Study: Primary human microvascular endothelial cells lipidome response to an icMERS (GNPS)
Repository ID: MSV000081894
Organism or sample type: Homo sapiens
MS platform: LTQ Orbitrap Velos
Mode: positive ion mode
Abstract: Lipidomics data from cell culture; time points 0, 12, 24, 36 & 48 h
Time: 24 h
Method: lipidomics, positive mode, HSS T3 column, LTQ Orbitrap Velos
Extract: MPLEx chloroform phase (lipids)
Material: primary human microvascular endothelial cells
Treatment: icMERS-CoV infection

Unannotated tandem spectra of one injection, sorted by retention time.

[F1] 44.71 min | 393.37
strong (>30%): 95.085 109.101 123.116 137.132 183.137 375.361 393.371
medium (5-30%): 97.101 111.116 113.059 137.096 141.091 151.148 155.106 165.127 165.163 179.143 179.179 193.158 197.153 207.173 221.189 225.184 239.200 249.220 267.231 291.267 357.350

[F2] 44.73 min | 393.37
strong (>30%): 375.399
medium (5-30%): 123.095 137.147 151.125 165.176 179.170 183.116 193.179 197.141 207.222 211.170 221.262 225.271 239.183 249.225 253.173 263.315 267.247 281.332 291.287 295.235 309.342 323.290 337.305 347.417 357.345 376.258 393.373

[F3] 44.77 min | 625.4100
strong (>30%): 517.347 533.333 607.435
medium (5-30%): 251.053 339.282 341.113 411.296 503.390 515.442 569.370
weak (<5%): 201.050 215.094 231.134 249.072 269.142 387.106 608.433

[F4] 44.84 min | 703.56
strong (>30%): 184.044
medium (5-30%): 185.036 186.042 685.595

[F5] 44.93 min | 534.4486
strong (>30%): 516.538 517.325
medium (5-30%): 199.197 225.260 298.347 447.316 460.526 471.332 474.416 476.548 478.462 479.331 488.494 498.470 499.418
weak (<5%): 195.117 224.234 235.251 251.163 280.320 308.347 365.719 432.313 448.426 491.949 518.085 523.548 525.399

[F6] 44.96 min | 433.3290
strong (>30%): 127.094 141.093 275.112 289.059
medium (5-30%): 149.022 293.155 307.219 415.383
weak (<5%): 377.325 416.461

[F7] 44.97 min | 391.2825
strong (>30%): 113.142 149.047 279.176
medium (5-30%): 167.053 261.098 373.393
weak (<5%): 335.390

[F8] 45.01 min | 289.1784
strong (>30%): 106.145 271.074
medium (5-30%): 89.093 91.055 107.123 122.122 135.165 151.005 177.162 183.170 189.177 205.216 228.196 230.071 233.209 244.192 245.266 247.081 253.209 262.255 272.948
weak (<5%): 126.145 159.154 207.049 215.012 225.977 241.273 271.947

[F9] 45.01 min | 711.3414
strong (>30%): 184.073
medium (5-30%): 185.076 592.363 610.371 648.424
weak (<5%): 95.085 109.101 111.117 124.999 309.278 309.313 319.299 497.240 536.292 554.305

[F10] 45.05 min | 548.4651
strong (>30%): 493.225 530.496 531.430 548.460
medium (5-30%): 210.167 265.255 488.456 502.391 503.512 512.659 513.413
weak (<5%): 151.180 211.263 264.176 280.241 284.307 297.222 348.405 376.338 436.755 437.396 447.354 459.968 474.524 487.389 495.415 501.479 532.569

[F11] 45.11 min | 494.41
strong (>30%): 449.346
medium (5-30%): 439.083 448.324 476.391 477.416

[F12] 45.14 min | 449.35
strong (>30%): 85.116 99.079 141.104 142.137 289.156 290.162 291.112 431.473
medium (5-30%): 143.141 307.237 308.190 309.165
weak (<5%): 123.111 149.104 150.059 151.104 413.388

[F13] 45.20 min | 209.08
strong (>30%): 149.064 167.096 191.064
weak (<5%): 125.163 151.166 153.159

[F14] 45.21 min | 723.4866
strong (>30%): 540.473
medium (5-30%): 146.981 184.073 500.481 664.464
weak (<5%): 185.076 518.491

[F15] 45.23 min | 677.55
strong (>30%): 184.073
medium (5-30%): 185.076 186.077
weak (<5%): 124.999

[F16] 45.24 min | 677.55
strong (>30%): 184.040 185.053
medium (5-30%): 186.024 659.581
weak (<5%): 555.299 621.322

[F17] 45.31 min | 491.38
strong (>30%): 473.437
medium (5-30%): 123.105 431.452 433.450 455.475 474.472
weak (<5%): 109.125 137.167 151.125 153.190 167.193 191.150 221.115 225.055 308.821 347.365 379.363 393.383 395.471 421.462 434.464 435.226 447.481 482.985

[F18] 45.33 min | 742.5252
strong (>30%): 283.252 311.281 601.573 724.827 725.827 734.195
medium (5-30%): 184.033 227.238 228.181 255.258 312.191 682.521 683.545 697.521 712.247
weak (<5%): 256.304 454.519 464.383 484.358 487.212 517.491 541.583 577.777 625.551 664.057 678.499 702.612 706.694

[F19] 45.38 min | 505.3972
strong (>30%): 487.408 505.403
medium (5-30%): 213.251 271.328 366.681 377.369 433.394 441.478 442.259 445.527 461.320 469.684 488.400
weak (<5%): 131.153 147.165 165.087 198.012 217.184 239.261 259.240 341.290 379.426 405.250 417.412 449.393 459.318 464.669 496.864

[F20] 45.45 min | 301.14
strong (>30%): 301.140
weak (<5%): 139.084 151.029 240.231 245.078

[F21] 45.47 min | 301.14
strong (>30%): 227.278 282.990
medium (5-30%): 97.110 109.118 145.020 147.144 149.170 201.130 213.131 217.238 219.237 237.255 243.269 255.249 257.248 263.268 284.259

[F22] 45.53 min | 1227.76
strong (>30%): 309.234 310.384 548.686 971.537 1209.904
medium (5-30%): 305.074 354.273 379.468 404.349 518.780 538.711 554.159 574.280 630.438 645.402 709.382 740.767 750.508 753.349 845.003 903.635 983.924 1024.848 1049.949 1064.529 1065.132 1141.869 1173.955

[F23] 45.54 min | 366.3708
strong (>30%): 366.374
medium (5-30%): 95.085 97.101 100.075 109.101 111.080 111.116 114.091 121.101 123.117 125.096 125.132 128.107 135.117 139.112 142.122 149.132 156.138 163.148 170.154 177.163 184.169 198.185 212.200 331.335 349.346
weak (<5%): 153.127 191.180

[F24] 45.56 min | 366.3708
strong (>30%): 331.379 349.367
medium (5-30%): 212.225 240.243 254.214 268.224 282.304 296.261 310.335 348.409
weak (<5%): 97.076 111.127 142.109 149.140 163.146 170.199 177.181 191.202 198.212 226.270

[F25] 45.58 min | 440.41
strong (>30%): 340.359
medium (5-30%): 283.293 300.306 384.325 422.453
weak (<5%): 341.304 423.352

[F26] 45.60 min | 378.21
strong (>30%): 95.085 97.064 97.101 109.101 111.116 112.075 123.117 125.096 137.131 149.134 150.956 163.175 250.099 279.908 350.378 360.373 367.813

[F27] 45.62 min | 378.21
strong (>30%): 360.327
medium (5-30%): 97.131 99.132 101.119 109.126 111.138 112.113 113.134 115.138 123.138 125.145 139.156 141.092 151.000 157.177 167.141 191.198 195.087 231.187 233.137 248.304 276.262 293.334 318.396 320.355 334.349 343.361 361.204

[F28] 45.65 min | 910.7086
strong (>30%): 283.048 650.560 651.543
medium (5-30%): 284.061 628.537 629.575 649.641 875.045
weak (<5%): 255.308 256.264 286.755 311.326 605.475 627.460 668.581 669.632 864.751 875.814 893.735

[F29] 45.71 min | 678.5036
strong (>30%): 184.070
medium (5-30%): 185.052 340.403
weak (<5%): 623.422 661.667

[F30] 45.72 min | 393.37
strong (>30%): 95.085 109.101 123.116 137.132 151.148 183.138 375.361 393.373
medium (5-30%): 97.101 111.116 113.059 141.090 155.106 165.127 165.163 179.143 179.179 193.158 193.195 197.153 207.174 221.189 225.184 249.221 267.231 291.267 309.278 357.351
